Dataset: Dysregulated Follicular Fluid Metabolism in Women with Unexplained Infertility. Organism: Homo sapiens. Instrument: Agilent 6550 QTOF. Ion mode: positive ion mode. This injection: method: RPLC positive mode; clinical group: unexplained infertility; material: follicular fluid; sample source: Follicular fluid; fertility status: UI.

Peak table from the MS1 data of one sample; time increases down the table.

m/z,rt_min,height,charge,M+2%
128.5555,21.46,4.9e2,-,-
140.9901,21.46,4.4e2,-,-
215.0152,21.46,4.3e2,-,-
218.1021,21.46,4.2e2,-,-
196.0676,21.46,4.1e2,-,-
103.0529,21.46,3.6e2,-,-
357.0553,21.46,2.6e2,-,-
312.3216,21.46,2.6e2,-,-
214.0730,21.48,6.1e2,-,-
193.0471,21.48,5.4e2,-,-
160.0923,21.48,5.2e2,-,-
156.5748,21.48,4.5e2,-,-
223.0908,21.48,4.4e2,-,-
280.2587,21.48,4.2e2,-,-
161.0926,21.48,3.3e2,-,-
235.1288,21.48,3.0e2,-,-
161.0704,21.52,6.9e2,-,-
256.8165,21.52,4.9e2,-,-
191.1010,21.52,4.8e2,-,-
178.1045,21.52,4.6e2,-,-
129.5511,21.52,4.2e2,-,-
183.0648,21.52,3.2e2,-,-
518.4865,21.52,2.7e2,-,-
141.0889,21.54,7.0e2,-,-
183.9108,21.54,4.8e2,-,-
208.9798,21.54,4.4e2,-,-
163.1097,21.54,4.0e2,-,-
536.5680,21.54,3.3e2,-,-
304.8216,21.54,2.8e2,-,-
194.0093,21.55,6.3e2,-,-
172.1664,21.55,5.3e2,-,-
171.0590,21.55,5.2e2,-,-
101.0234,21.55,4.8e2,-,-
370.7099,21.55,4.5e2,-,-
173.0104,21.60,8.3e2,-,-
131.0836,21.60,7.1e2,-,-
229.0632,21.60,6.1e2,-,-
221.0211,21.60,3.9e2,-,-
131.9806,21.60,3.8e2,-,-
301.9618,21.60,3.3e2,-,-
